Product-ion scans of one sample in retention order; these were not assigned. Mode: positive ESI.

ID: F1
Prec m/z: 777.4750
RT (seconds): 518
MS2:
777.476;1000 | 469.277;122 | 470.280;37 | 775.456;34 |
549.264;32 | 285.247;27 | 615.430;23 | 313.270;21 |
331.190;21 | 550.270;20 | 286.250;18 | 471.280;16 |
774.467;15 | 651.379;15 | 507.417;15 | 211.203;14 |
577.431;13 | 577.515;13 | 588.487;13 | 575.437;13 |
467.372;12 | 708.397;12 | 145.054;11 | 146.187;11 |
123.081;10 | 219.188;10 | 551.264;10 | 218.082;10

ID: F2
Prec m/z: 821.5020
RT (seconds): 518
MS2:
821.497;1000 | 497.308;297 | 347.177;123 | 681.414;122 |
498.311;120 | 349.200;95 | 565.267;94 | 682.414;84 |
285.239;78 | 313.273;76 | 819.492;75 | 566.270;69 |
305.217;68 | 508.402;64 | 156.044;62 | 171.098;62 |
641.435;60 | 482.221;59 | 606.480;59 | 777.482;59 |
269.170;58 | 683.479;58 | 223.057;57 | 568.268;57 |
332.341;56 | 499.315;55 | 359.219;54 | 425.170;54

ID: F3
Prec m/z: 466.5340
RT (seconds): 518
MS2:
466.535;1000 | 463.286;82 | 464.274;80 | 220.072;60 |
463.413;58 | 362.208;54 | 440.295;53 | 427.375;52 |
454.310;51 | 107.090;48 | 265.958;48 | 212.240;45 |
167.083;43 | 382.316;42 | 283.123;40 | 155.109;38 |
109.063;37 | 145.049;37 | 353.870;37 | 464.321;37 |
293.204;36 | 378.850;36

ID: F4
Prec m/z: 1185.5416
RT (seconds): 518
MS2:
593.276;1000 | 594.279;429 | 595.274;152 | 595.539;87 |
777.489;82 | 559.956;78 | 639.140;77 | 518.384;73 |
311.259;70 | 589.236;66 | 397.221;64 | 857.389;64 |
651.415;63 | 164.100;61 | 340.155;61 | 1156.229;60 |
527.300;59 | 773.230;59 | 491.122;57 | 590.152;57 |
465.222;56 | 501.118;56 | 285.240;54 | 594.714;54 |
590.220;53 | 621.196;53 | 633.279;53 | 999.661;53

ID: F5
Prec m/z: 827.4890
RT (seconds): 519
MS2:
827.490;1000 | 824.525;428 | 825.528;370 | 823.515;247 |
519.296;210 | 825.435;206 | 809.444;204 | 315.190;181 |
313.278;175 | 605.481;175 | 645.478;169 | 549.265;126 |
316.143;123 | 371.221;123 | 778.456;123 | 331.190;117 |
581.408;117 | 206.160;115 | 759.490;115 | 683.420;113 |
279.205;111 | 420.131;109 | 550.279;109 | 809.506;105 |
178.117;103 | 285.247;103 | 326.237;101 | 808.422;101

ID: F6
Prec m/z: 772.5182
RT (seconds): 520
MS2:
549.265;1000 | 381.294;776 | 575.427;709 | 447.295;689 |
643.907;641 | 469.278;631 | 292.227;592 | 409.290;592 |
285.244;563 | 148.084;524 | 185.128;515 | 333.194;505 |
223.135;495 | 636.257;495 | 247.207;485 | 251.925;485 |
261.130;485 | 302.201;485 | 135.126;476 | 299.254;476 |
392.257;466 | 450.870;466 | 436.863;456 | 227.039;447 |
531.448;437 | 191.142;427 | 541.308;427 | 651.355;427

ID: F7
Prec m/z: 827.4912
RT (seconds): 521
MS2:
827.489;1000 | 823.508;600 | 824.520;539 | 825.523;260 |
587.452;219 | 581.420;196 | 825.439;189 | 499.320;180 |
519.294;175 | 777.468;170 | 575.251;167 | 550.277;158 |
497.328;155 | 599.440;145 | 778.471;145 | 602.434;139 |
809.441;139 | 313.272;129 | 498.315;129 | 807.432;126 |
824.449;126 | 810.435;119 | 243.089;114 | 209.018;111 |
314.284;111 | 549.270;109 | 288.254;107 | 808.433;100

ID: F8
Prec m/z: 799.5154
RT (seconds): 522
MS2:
313.274;1000 | 314.278;355 | 289.181;326 | 619.453;296 |
525.264;292 | 781.505;276 | 637.467;271 | 285.239;250 |
782.509;225 | 349.233;210 | 401.137;182 | 579.411;155 |
307.189;153 | 620.449;150 | 203.151;148 | 796.488;148 |
543.280;134 | 335.274;128 | 601.486;128 | 124.118;125 |
495.313;125 | 638.470;125 | 313.333;123 | 467.372;123 |
470.213;123 | 639.486;123 | 127.038;121 | 257.200;121

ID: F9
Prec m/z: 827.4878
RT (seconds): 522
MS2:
824.515;1000 | 823.513;734 | 827.491;650 | 825.523;437 |
778.483;340 | 777.460;321 | 498.305;270 | 777.501;236 |
519.284;234 | 581.409;205 | 809.436;171 | 226.945;167 |
779.457;167 | 807.438;167 | 780.460;165 | 570.332;152 |
587.474;141 | 313.272;139 | 599.424;139 | 497.308;129 |
185.130;124 | 648.502;124 | 825.445;124 | 321.189;122 |
466.540;122 | 583.431;120 | 626.414;120 | 600.435;118

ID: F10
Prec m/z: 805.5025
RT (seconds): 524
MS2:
805.505;1000 | 803.489;124 | 497.306;120 | 495.291;85 |
349.237;75 | 559.434;75 | 285.243;73 | 549.274;58 |
743.431;53 | 270.974;50 | 501.208;48 | 785.477;48 |
333.195;47 | 475.325;47 | 784.518;47 | 552.289;47 |
635.363;46 | 560.443;44 | 717.417;44 | 695.477;44 |
201.075;42 | 578.454;40 | 275.199;39 | 496.294;39 |
786.448;36 | 115.045;36 | 498.964;36 | 551.280;36

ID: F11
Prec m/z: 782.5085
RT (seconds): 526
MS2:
782.509;1000 | 778.478;921 | 779.481;761 | 603.457;343 |
469.276;280 | 780.486;227 | 313.275;190 | 553.299;189 |
604.465;181 | 621.472;156 | 470.278;148 | 365.231;113 |
273.185;109 | 669.406;108 | 622.478;103 | 493.383;102 |
603.508;100 | 314.273;99 | 347.220;99 | 285.244;96 |
668.410;95 | 585.466;89 | 562.443;87 | 297.140;80 |
764.487;77 | 766.520;76 | 719.441;75 | 472.280;73

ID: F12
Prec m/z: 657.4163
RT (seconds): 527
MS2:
495.368;1000 | 285.243;845 | 639.410;647 | 429.212;353 |
211.133;329 | 193.121;293 | 477.355;241 | 496.371;234 |
285.171;224 | 286.247;213 | 267.161;201 | 640.411;145 |
657.419;126 | 430.217;113 | 621.389;112 | 194.121;108 |
229.215;98 | 227.127;87 | 212.139;81 | 561.377;80 |
109.032;78 | 642.403;76 | 269.175;75 | 655.402;73 |
337.153;71 | 478.365;71 | 161.058;69 | 126.100;68

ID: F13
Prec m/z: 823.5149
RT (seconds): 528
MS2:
823.516;1000 | 821.499;765 | 497.305;152 | 777.470;123 |
313.274;98 | 347.181;79 | 569.329;78 | 778.475;73 |
498.312;62 | 820.484;57 | 819.475;51 | 565.254;48 |
653.425;42 | 719.467;41 | 721.456;39 | 377.259;36 |
549.264;36 | 244.088;35 | 519.288;35 | 639.406;35 |
145.044;35 | 539.233;35 | 301.087;34 | 285.246;34 |
315.107;34 | 669.412;34 | 371.171;33 | 467.373;33

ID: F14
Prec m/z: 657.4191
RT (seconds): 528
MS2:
285.242;1000 | 495.367;957 | 211.132;378 | 639.409;360 |
496.370;316 | 267.159;305 | 429.208;274 | 477.352;251 |
286.248;249 | 285.169;226 | 640.409;208 | 193.125;196 |
478.357;143 | 657.421;134 | 286.177;131 | 211.204;112 |
175.118;107 | 147.115;106 | 641.415;105 | 497.366;86 |
355.170;85 | 133.100;77 | 447.293;73 | 127.038;68 |
498.372;66 | 268.161;65 | 519.363;60 | 429.462;54

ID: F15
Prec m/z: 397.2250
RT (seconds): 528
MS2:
397.222;1000 | 347.153;185 | 365.166;164 | 127.051;162 |
395.224;156 | 366.182;155 | 319.156;119 | 283.119;108 |
316.202;108 | 179.033;99 | 260.068;99 | 241.080;95 |
181.054;94 | 220.098;90 | 195.059;88 | 299.198;88 |
267.058;86 | 337.170;86 | 351.149;86 | 124.993;85 |
338.362;85 | 395.384;85 | 177.164;83 | 207.031;83 |
185.048;81 | 202.089;81 | 209.048;81 | 384.189;81

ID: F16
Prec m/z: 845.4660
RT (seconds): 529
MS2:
777.472;1000 | 807.518;586 | 778.473;363 | 843.495;316 |
313.273;282 | 808.516;230 | 497.307;207 | 842.564;196 |
299.072;179 | 470.277;156 | 799.456;141 | 841.549;131 |
781.518;130 | 841.594;127 | 499.301;104 | 779.485;100 |
333.191;99 | 810.435;97 | 843.578;97 | 353.166;87 |
349.240;83 | 469.279;80 | 777.567;80 | 745.429;76 |
687.482;73 | 533.208;72 | 711.475;72 | 584.432;71

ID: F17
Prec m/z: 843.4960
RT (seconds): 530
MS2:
807.521;1000 | 843.498;635 | 808.520;498 | 777.472;384 |
778.478;261 | 497.309;235 | 841.564;235 | 333.200;157 |
809.519;119 | 551.275;109 | 617.444;95 | 839.499;91 |
469.275;89 | 413.275;83 | 201.075;79 | 470.275;74 |
299.072;72 | 799.462;72 | 455.287;71 | 789.541;69 |
149.100;67 | 779.469;63 | 313.277;60 | 315.100;58 |
586.344;57 | 323.103;55 | 481.168;54 | 721.431;52

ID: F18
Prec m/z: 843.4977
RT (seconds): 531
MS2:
807.521;1000 | 843.497;899 | 808.522;447 | 497.308;321 |
841.553;184 | 333.202;137 | 809.528;131 | 777.471;104 |
498.310;94 | 313.273;90 | 551.286;78 | 790.507;60 |
552.286;59 | 605.472;54 | 809.450;51 | 841.397;49 |
840.527;48 | 605.508;47 | 239.234;40 | 533.277;39 |
778.481;39 | 789.506;38 | 805.492;37 | 377.256;36 |
229.151;36 | 331.200;34 | 367.256;34 | 645.456;34

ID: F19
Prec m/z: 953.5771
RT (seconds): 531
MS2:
953.577;1000 | 659.352;187 | 951.547;93 | 660.367;86 |
950.557;77 | 698.335;76 | 534.374;74 | 697.328;68 |
893.442;65 | 185.967;57 | 517.088;57 | 623.359;56 |
315.230;55 | 451.282;55 | 515.321;55 | 897.200;55 |
534.141;53 | 588.456;53 | 924.719;53 | 791.515;51 |
695.414;50 | 589.485;49 | 595.295;49 | 331.170;48 |
469.274;48 | 660.407;48 | 772.631;48 | 145.001;47

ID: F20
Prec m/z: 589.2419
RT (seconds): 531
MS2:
589.240;1000 | 533.257;758 | 486.240;194 | 485.231;158 |
513.226;153 | 257.187;139 | 457.240;123 | 587.368;120 |
587.214;118 | 501.229;117 | 460.218;113 | 587.459;113 |
504.228;112 | 527.221;108 | 313.271;103 | 587.694;103 |
121.113;101 | 365.227;98 | 458.248;98 | 529.221;98 |
461.794;96 | 273.189;91 | 412.256;91 | 447.230;91 |
461.236;89 | 547.284;89 | 587.646;87 | 545.267;86

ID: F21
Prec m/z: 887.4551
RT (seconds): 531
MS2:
887.463;1000 | 885.328;795 | 583.249;773 | 577.237;657 |
805.497;503 | 282.974;442 | 347.146;420 | 595.243;403 |
637.216;370 | 251.100;365 | 533.135;365 | 885.534;365 |
341.043;348 | 795.397;348 | 423.247;343 | 627.446;343 |
250.952;326 | 293.058;315 | 794.354;309 | 584.236;304 |
663.473;298 | 95.081;293 | 243.092;293 | 240.250;282 |
292.206;276 | 140.066;271 | 223.128;271 | 459.109;271

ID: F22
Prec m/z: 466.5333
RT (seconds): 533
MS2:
466.535;1000 | 412.252;71 | 242.279;69 | 185.116;62 |
302.096;55 | 261.135;54 | 363.173;53 | 242.307;47 |
464.289;45 | 463.301;43 | 383.167;42 | 431.278;42 |
449.306;42 | 105.026;41 | 206.150;41 | 325.180;41 |
204.090;40 | 106.075;39 | 147.018;39 | 464.324;38

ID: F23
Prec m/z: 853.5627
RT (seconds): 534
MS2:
853.563;1000 | 497.306;138 | 379.247;62 | 597.325;52 |
380.249;49 | 313.275;45 | 498.314;44 | 598.334;30 |
721.446;30 | 469.273;26 | 606.484;26 | 499.317;25 |
507.396;22 | 525.309;21 | 579.233;20 | 587.486;18 |
756.477;18 | 229.057;17 | 692.517;17 | 832.483;17 |
374.252;17 | 485.296;17 | 275.199;16 | 375.187;16 |
807.450;16 | 363.249;16 | 294.216;15 | 295.230;15

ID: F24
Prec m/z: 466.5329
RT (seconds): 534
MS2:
466.534;1000 | 463.784;102 | 109.108;75 | 189.004;63 |
267.149;63 | 242.280;60 | 462.423;57 | 155.108;53 |
97.031;52 | 338.172;52 | 215.255;49 | 373.275;48 |
463.296;40

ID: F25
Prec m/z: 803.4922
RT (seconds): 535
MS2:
497.307;1000 | 803.489;977 | 313.275;507 | 333.203;439 |
587.467;328 | 551.283;224 | 498.311;214 | 331.189;187 |
329.182;150 | 588.466;146 | 334.195;128 | 285.242;126 |
239.236;124 | 275.202;124 | 800.496;115 | 314.273;112 |
547.251;110 | 549.260;110 | 475.329;109 | 607.487;109 |
143.084;106 | 301.080;104 | 550.280;102 | 552.283;102 |
603.470;102 | 755.395;99 | 495.287;94 | 721.451;91

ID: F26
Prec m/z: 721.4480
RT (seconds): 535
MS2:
721.449;1000 | 497.309;158 | 465.210;90 | 498.309;52 |
239.237;22 | 466.215;17 | 313.276;16 | 247.136;14 |
559.399;12 | 499.311;11 | 314.276;11 | 185.042;10 |
283.177;10 | 281.170;9 | 538.423;7 | 541.400;7 |
147.118;7 | 243.084;6 | 189.126;6

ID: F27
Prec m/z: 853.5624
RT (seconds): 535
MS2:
853.564;1000 | 497.308;138 | 597.322;71 | 379.243;57 |
498.310;33 | 313.272;27 | 851.546;24 | 380.247;17 |
598.325;17 | 755.488;16 | 499.308;16 | 721.454;13 |
691.509;13 | 257.244;12 | 239.238;12 | 457.300;11 |
314.272;11 | 373.233;9 | 91.057;8 | 692.511;8 |
851.628;8 | 324.076;8 | 367.242;8 | 526.012;8 |
259.082;7 | 755.634;7 | 188.155;7 | 186.089;7

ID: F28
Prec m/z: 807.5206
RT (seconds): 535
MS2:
807.521;1000 | 497.306;136 | 805.506;103 | 551.276;64 |
333.203;60 | 498.310;49 | 803.491;37 | 313.273;35 |
334.204;27 | 721.433;23 | 499.313;22 | 804.483;20 |
125.097;19 | 588.460;17 | 331.180;16 | 627.455;15 |
587.465;15 | 271.800;14 | 469.270;14 | 241.151;13 |
389.246;13 | 645.465;13 | 399.297;13 | 477.405;12 |
243.033;12 | 337.193;12 | 475.178;12 | 97.026;11

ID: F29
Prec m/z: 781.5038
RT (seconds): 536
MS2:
777.472;1000 | 778.480;985 | 779.481;417 | 781.499;376 |
469.276;278 | 470.279;242 | 313.277;193 | 737.411;168 |
285.245;155 | 605.461;148 | 211.212;143 | 549.268;132 |
355.217;120 | 365.230;115 | 601.442;115 | 749.478;105 |
602.441;102 | 192.055;99 | 471.290;97 | 551.262;94 |
191.006;92 | 779.410;92 | 163.077;91 | 313.192;91 |
603.446;91 | 289.113;89 | 98.061;86 | 131.083;84

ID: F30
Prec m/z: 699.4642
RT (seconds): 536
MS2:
519.404;1000 | 520.406;410 | 281.174;228 | 313.273;227 |
521.409;137 | 537.415;95 | 171.116;73 | 207.138;65 |
314.279;62 | 282.179;55 | 147.119;43 | 105.069;31 |
189.129;31 | 538.418;26 | 161.132;23

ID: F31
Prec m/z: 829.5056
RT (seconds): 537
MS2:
829.506;1000 | 507.402;227 | 519.294;193 | 313.273;163 |
509.233;130 | 520.297;115 | 691.400;113 | 662.402;112 |
578.302;107 | 633.506;97 | 275.200;97 | 385.181;91 |
508.407;83 | 469.196;82 | 373.112;79 | 811.496;78 |
605.467;77 | 315.112;76 | 663.393;76 | 812.494;73 |
673.388;73 | 591.312;72 | 579.306;70 | 647.365;68 |
429.180;67 | 184.027;66 | 423.195;66 | 633.369;65

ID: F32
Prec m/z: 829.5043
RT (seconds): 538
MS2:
829.507;1000 | 519.294;117 | 662.396;112 | 507.405;92 |
385.187;81 | 591.315;76 | 811.489;75 | 578.301;70 |
510.245;60 | 587.469;60 | 579.305;58 | 743.436;55 |
647.383;49 | 702.426;48 | 648.369;47 | 413.223;46 |
508.413;46 | 313.273;45 | 520.290;44 | 669.463;44 |
524.258;42 | 357.150;40 | 301.091;40 | 469.208;40 |
663.398;38 | 734.416;37 | 371.173;35 | 457.198;34

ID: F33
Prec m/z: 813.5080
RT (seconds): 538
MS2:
813.510;1000 | 519.286;217 | 313.273;83 | 633.511;83 |
535.283;73 | 588.466;61 | 335.267;60 | 349.242;53 |
159.119;52 | 809.511;46 | 334.244;44 | 259.207;40 |
395.276;40 | 133.101;38 | 536.285;38 | 520.289;37 |
587.467;36 | 275.200;35 | 314.275;35 | 521.299;35 |
651.518;33 | 317.203;33 | 636.490;33 | 811.514;31 |
341.302;31 | 810.540;28 | 137.098;27 | 795.511;27

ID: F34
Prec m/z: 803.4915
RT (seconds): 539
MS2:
803.487;1000 | 313.275;440 | 497.308;292 | 495.291;289 |
349.237;202 | 721.447;167 | 275.206;154 | 722.449;147 |
467.368;144 | 387.222;138 | 496.290;136 | 605.467;136 |
587.464;131 | 624.508;125 | 756.400;125 | 332.194;115 |
333.203;115 | 611.464;115 | 329.171;113 | 385.220;110 |
550.277;110 | 350.236;90 | 762.255;89 | 588.470;86 |
145.100;84 | 723.444;84 | 311.264;83 | 276.312;81

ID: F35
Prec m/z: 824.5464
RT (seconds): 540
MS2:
591.312;1000 | 519.293;890 | 313.272;785 | 783.468;638 |
587.465;595 | 661.389;498 | 662.393;477 | 743.430;432 |
335.257;428 | 701.421;389 | 578.305;383 | 811.492;340 |
611.463;332 | 497.312;310 | 275.196;292 | 784.473;265 |
529.382;262 | 533.266;251 | 719.439;237 | 333.243;230 |
301.089;227 | 483.359;226 | 349.236;221 | 315.104;218 |
619.352;215 | 373.110;208 | 371.166;197 | 821.506;197

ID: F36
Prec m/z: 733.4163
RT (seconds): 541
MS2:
313.272;1000 | 569.417;633 | 507.405;567 | 731.465;557 |
713.457;459 | 309.204;313 | 733.425;291 | 509.408;287 |
695.450;226 | 714.466;222 | 239.234;204 | 149.134;189 |
551.426;170 | 291.198;167 | 151.155;163 | 403.148;161 |
335.252;154 | 293.209;152 | 498.314;150 | 477.183;148 |
570.425;148 | 478.176;146 | 285.179;139 | 314.278;139 |
677.430;139 | 134.108;137 | 189.161;137 | 493.383;137

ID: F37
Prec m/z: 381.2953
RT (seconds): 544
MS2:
381.299;1000 | 109.104;134 | 346.214;78 | 379.218;78 |
172.912;75 | 109.134;69 | 316.112;68 | 346.181;68 |
226.952;66 | 212.240;64 | 325.138;64 | 325.185;64 |
343.204;62 | 127.126;61 | 317.135;61 | 321.265;61 |
334.973;59 | 378.406;59 | 379.285;59 | 315.189;56 |
354.328;56 | 379.194;55 | 287.054;53 | 107.084;52

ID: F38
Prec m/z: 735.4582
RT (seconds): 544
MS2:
735.462;1000 | 497.314;350 | 507.403;197 | 313.271;164 |
381.297;148 | 261.147;131 | 733.421;117 | 569.417;102 |
125.133;101 | 243.087;96 | 403.211;96 | 494.395;91 |
151.142;90 | 328.231;87 | 479.228;87 | 329.251;83 |
285.239;82 | 159.111;77 | 189.115;77 | 333.147;77 |
161.133;74 | 314.282;74 | 262.163;72 | 295.201;72 |
382.300;72 | 423.343;72 | 459.806;72 | 255.166;71

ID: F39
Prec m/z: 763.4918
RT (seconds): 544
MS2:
763.496;1000 | 313.278;132 | 469.274;132 | 535.294;130 |
605.471;86 | 285.239;84 | 587.468;80 | 121.100;79 |
580.497;72 | 601.432;66 | 313.204;65 | 119.086;63 |
268.968;63 | 536.289;61 | 135.119;59 | 317.210;56 |
626.460;55 | 163.108;54 | 186.052;53 | 401.240;53 |
503.384;53 | 141.059;52 | 273.230;51 | 722.468;51 |
760.527;51 | 207.130;50 | 211.210;50 | 345.231;50

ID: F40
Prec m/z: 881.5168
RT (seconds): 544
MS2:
881.521;1000 | 879.592;234 | 603.306;183 | 878.518;159 |
813.554;142 | 414.225;136 | 813.499;129 | 230.210;116 |
497.345;109 | 721.466;107 | 672.881;100 | 835.541;100 |
226.949;98 | 182.990;96 | 159.116;94 | 296.059;92 |
419.149;92 | 265.978;90 | 335.268;89 | 525.398;89 |
870.917;89 | 837.727;87 | 294.091;85 | 356.221;85 |
409.250;83 | 577.325;83 | 123.116;81 | 566.179;81

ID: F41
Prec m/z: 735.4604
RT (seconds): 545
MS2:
735.463;1000 | 381.296;180 | 497.303;148 | 135.115;104 |
261.158;93 | 95.047;85 | 498.307;68 | 382.298;66 |
123.118;59 | 169.067;58 | 258.917;57 | 716.370;57 |
255.163;54 | 362.914;54 | 504.323;53 | 277.180;51 |
481.224;49 | 534.429;49 | 147.076;46 | 190.999;46 |
314.274;46 | 405.140;46 | 507.396;46 | 265.181;45 |
456.269;45 | 469.296;45 | 499.300;45 | 509.411;45

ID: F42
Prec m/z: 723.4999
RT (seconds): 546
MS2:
561.451;1000 | 285.244;357 | 259.205;354 | 562.455;265 |
706.495;142 | 603.459;127 | 286.245;122 | 723.503;121 |
105.072;116 | 543.435;111 | 131.085;109 | 441.295;106 |
72.031;104 | 563.464;103 | 210.118;98 | 721.440;98 |
230.116;96 | 272.211;93 | 405.239;93 | 498.305;91 |
688.482;88 | 274.929;86 | 545.426;86 | 669.486;86 |
690.511;86 | 172.125;85 | 277.187;85 | 365.217;85

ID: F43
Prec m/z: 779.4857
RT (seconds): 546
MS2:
779.489;1000 | 469.277;199 | 761.481;125 | 541.300;113 |
373.107;109 | 423.339;104 | 349.233;76 | 385.185;76 |
762.489;75 | 301.090;69 | 611.371;62 | 569.334;60 |
429.167;47 | 470.280;47 | 612.383;46 | 415.167;44 |
641.394;43 | 185.043;43 | 186.046;40 | 333.204;39 |
457.198;39 | 343.139;37 | 395.241;37 | 243.086;36 |
560.277;36 | 763.498;35 | 471.225;35 | 556.324;33

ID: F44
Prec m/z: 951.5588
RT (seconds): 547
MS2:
951.569;1000 | 659.362;117 | 415.193;112 | 949.525;111 |
789.512;91 | 933.551;85 | 226.952;80 | 333.200;80 |
172.118;79 | 949.571;76 | 207.107;72 | 365.108;69 |
399.716;69 | 414.238;64 | 627.474;64 | 303.219;63 |
421.320;62 | 165.112;58 | 270.977;55 | 374.243;55 |
780.475;55 | 557.470;54 | 843.491;54 | 315.188;53 |
563.306;53 | 416.184;52 | 285.247;51 | 263.169;49

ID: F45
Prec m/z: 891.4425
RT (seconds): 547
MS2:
891.446;1000 | 583.254;211 | 584.265;122 | 847.552;107 |
285.100;102 | 585.272;96 | 712.334;96 | 887.553;96 |
807.528;94 | 888.510;94 | 522.611;92 | 889.483;91 |
520.462;89 | 362.926;86 | 861.536;86 | 334.224;84 |
390.267;84 | 293.082;83 | 142.101;81 | 887.469;79 |
703.358;76 | 734.373;76 | 133.982;74 | 213.163;74 |
332.215;74 | 439.191;74 | 493.286;74 | 226.952;73

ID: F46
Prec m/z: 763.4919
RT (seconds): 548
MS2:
763.496;1000 | 469.278;158 | 535.284;116 | 470.280;44 |
536.291;24 | 285.242;23 | 317.210;22 | 243.085;19 |
211.204;18 | 471.285;17 | 349.238;14 | 286.244;13 |
313.272;13 | 587.478;10 | 541.281;10 | 373.238;9 |
426.234;9 | 472.290;9 | 219.180;9 | 497.303;9 |
750.509;8 | 145.102;8 | 538.323;8 | 447.293;8 |
601.440;8 | 183.068;8 | 448.298;8 | 746.486;8

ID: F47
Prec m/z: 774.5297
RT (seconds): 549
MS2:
469.276;1000 | 301.090;720 | 541.297;665 | 373.111;661 |
761.479;521 | 349.236;505 | 285.244;451 | 561.450;441 |
385.180;358 | 644.370;358 | 457.195;347 | 583.349;337 |
641.383;311 | 597.364;308 | 315.107;304 | 569.329;303 |
259.205;287 | 555.316;264 | 185.041;252 | 652.413;238 |
611.378;225 | 429.172;217 | 693.416;215 | 762.487;213 |
612.378;212 | 201.035;207 | 439.342;207 | 440.342;205

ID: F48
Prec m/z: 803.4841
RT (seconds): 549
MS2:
497.306;1000 | 803.492;922 | 498.305;251 | 551.281;241 |
239.238;229 | 552.287;209 | 587.466;203 | 801.492;197 |
801.473;189 | 333.200;177 | 642.430;159 | 507.399;157 |
129.054;155 | 385.182;143 | 314.273;141 | 709.463;139 |
711.172;131 | 276.198;130 | 441.299;130 | 313.275;125 |
399.255;122 | 509.273;122 | 519.287;122 | 201.064;114 |
493.381;114 | 495.294;114 | 662.390;114 | 373.100;112

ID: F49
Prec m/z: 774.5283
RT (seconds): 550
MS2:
541.296;1000 | 469.276;759 | 285.242;638 | 301.090;451 |
373.106;400 | 597.357;392 | 761.485;387 | 555.310;368 |
651.401;359 | 561.449;317 | 652.412;295 | 693.415;283 |
315.107;272 | 259.204;270 | 385.184;261 | 185.041;234 |
611.383;213 | 349.240;211 | 371.166;211 | 479.373;200 |
243.081;193 | 684.404;191 | 542.305;175 | 470.278;163 |
669.409;162 | 457.204;156 | 443.189;155 | 583.344;152

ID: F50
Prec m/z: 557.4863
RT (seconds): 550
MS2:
557.491;1000 | 279.194;263 | 285.242;254 | 543.442;197 |
133.103;187 | 347.267;168 | 241.191;133 | 523.799;133 |
280.194;130 | 333.242;126 | 555.267;124 | 142.936;119 |
145.104;113 | 529.776;108 | 83.099;102 | 177.115;102 |
247.224;101 | 135.117;99 | 331.215;99 | 390.722;97 |
178.133;93 | 517.303;93 | 259.207;90 | 286.249;88 |
390.227;88 | 119.084;84 | 482.546;84 | 193.139;82

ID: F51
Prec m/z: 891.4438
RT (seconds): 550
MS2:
891.444;1000 | 583.249;382 | 584.254;156 | 635.193;151 |
887.462;150 | 329.021;141 | 636.208;139 | 585.245;133 |
127.039;125 | 693.771;123 | 263.056;121 | 889.440;117 |
388.178;111 | 270.986;109 | 221.137;107 | 236.133;107 |
259.170;107 | 659.490;105 | 246.964;103 | 658.402;103 |
609.306;97 | 807.556;97 | 268.150;93 | 841.516;93 |
888.474;93 | 133.071;91 | 227.963;91 | 490.387;91

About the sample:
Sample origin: Cyanobacteria
Instrument: maXis
Preparation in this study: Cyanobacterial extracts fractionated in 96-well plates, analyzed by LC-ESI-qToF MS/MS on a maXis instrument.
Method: LC-ESI-qToF MS/MS, maXis
Project: Cyanobacteria
Repository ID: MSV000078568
